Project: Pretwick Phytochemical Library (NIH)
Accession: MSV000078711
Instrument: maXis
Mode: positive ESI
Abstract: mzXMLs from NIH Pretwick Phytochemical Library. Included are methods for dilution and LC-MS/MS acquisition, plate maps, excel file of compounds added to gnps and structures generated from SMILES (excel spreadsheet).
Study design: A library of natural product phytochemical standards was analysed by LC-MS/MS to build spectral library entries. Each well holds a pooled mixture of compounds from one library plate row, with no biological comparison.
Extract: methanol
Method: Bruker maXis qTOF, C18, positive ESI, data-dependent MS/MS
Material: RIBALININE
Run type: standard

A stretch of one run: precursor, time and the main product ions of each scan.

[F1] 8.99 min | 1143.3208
> 50 %: 430.900, 465.215, 356.845, 605.031, 264.931, 499.275, 228.968, 739.892, 1140.744, 360.819, 219.177, 559.487, 281.938, 534.874, 375.148, 397.009, 695.892, 498.378, 843.534, 212.893, 352.897, 634.871, 797.592, 265.959, 278.147, 301.056, 385.186, 485.361

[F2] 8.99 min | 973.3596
> 50 %: 226.951, 362.926, 913.643, 970.716, 914.665, 351.106
10–50 %: 970.653, 286.939, 971.608, 205.972, 430.910, 227.078, 971.692, 306.112, 328.940, 418.221, 902.598, 141.146, 308.159, 801.540, 971.669, 914.714, 125.104, 418.186, 107.968, 227.958, 176.066, 203.066

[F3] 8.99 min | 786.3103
> 50 %: 279.086, 729.525, 617.400
10–50 %: 297.099, 226.955, 618.393, 506.278, 234.085, 251.084, 233.077, 362.922, 217.085, 111.859, 243.939, 730.539, 488.268, 784.557, 319.085, 436.274, 677.428, 122.057, 491.232, 210.989, 353.175, 672.441, 784.644, 391.296, 122.094

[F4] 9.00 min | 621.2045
> 50 %: 261.106, 583.321, 602.727, 334.199, 481.392, 618.266, 619.403, 282.961, 584.870, 177.042, 419.234, 524.235, 591.362, 303.149, 158.965, 187.126, 421.237, 619.465, 619.535, 147.100, 389.251, 409.265, 573.804, 265.966, 335.233, 583.816, 333.069, 348.053

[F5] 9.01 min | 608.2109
> 50 %: 605.432, 576.889
10–50 %: 226.945, 484.310, 203.077, 317.060, 537.317, 129.987, 158.967, 221.090, 438.740, 135.003, 184.895, 283.268, 566.197, 606.315, 606.354, 200.950, 605.339, 313.229, 335.055, 310.305, 584.005, 101.019, 592.200, 605.347, 336.073, 553.347

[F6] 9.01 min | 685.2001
> 50 %: 226.947, 671.022, 419.283, 681.695, 243.939, 334.040, 681.571, 628.154, 123.942, 171.056, 260.127, 341.010, 267.996, 474.315
10–50 %: 388.070, 538.120, 313.324, 375.190, 498.845, 666.658, 218.861, 219.059, 547.291, 597.318, 131.162, 208.031, 209.040, 304.968

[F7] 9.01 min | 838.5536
> 50 %: 226.952, 362.924
10–50 %: 158.966, 294.945, 430.918, 312.324, 419.715, 227.959, 158.937, 751.518, 299.053, 319.239, 558.810, 173.079, 279.095, 99.991, 757.510, 772.568, 129.986, 265.956, 390.171, 417.874, 687.439, 835.599, 245.998, 341.391, 505.266, 364.951

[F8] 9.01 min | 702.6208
> 50 %: 226.952, 158.965
10–50 %: 669.468, 122.103, 669.959, 246.116, 304.155, 192.034, 245.118, 230.133, 216.129, 591.384, 453.160, 324.176, 362.929, 700.531, 95.881, 310.312, 560.171, 668.447, 294.938, 380.214, 505.275, 220.111, 698.973, 664.968, 163.932, 228.953

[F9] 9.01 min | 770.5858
> 50 %: 226.952
10–50 %: 158.965, 362.929, 186.130, 519.371, 159.965, 714.209, 160.964, 182.190, 219.227, 294.942, 361.220, 507.331, 712.567, 140.959, 569.456, 243.858, 108.081, 350.214, 240.905, 432.985, 689.852, 320.859, 100.005, 187.085, 226.838, 329.244, 396.249

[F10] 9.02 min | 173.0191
> 50 %: 159.096, 120.075, 141.023
10–50 %: 143.089, 146.093, 160.105, 117.054, 145.075, 157.086, 158.095, 132.061, 171.100, 128.048, 142.086, 115.052, 116.075
≤ 10 %: 124.852

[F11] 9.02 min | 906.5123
> 50 %: 226.951
10–50 %: 362.922, 430.914, 904.586, 160.971, 402.186, 216.949, 903.573, 518.723, 663.927, 519.860, 132.989, 216.975, 285.118, 371.170, 446.865, 372.158, 373.199, 221.182, 561.269, 727.563, 739.503, 160.086, 283.261, 227.946, 247.095, 587.347, 691.285

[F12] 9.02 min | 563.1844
> 50 %: 226.954, 561.402
10–50 %: 209.034, 224.056, 224.888, 349.150, 107.970, 532.328, 359.105, 561.504, 108.084, 559.401, 184.884, 282.292, 141.134, 229.146, 283.282, 354.219, 561.288, 281.293, 257.948, 556.789, 371.141, 353.238, 357.133, 378.137, 545.389, 360.188
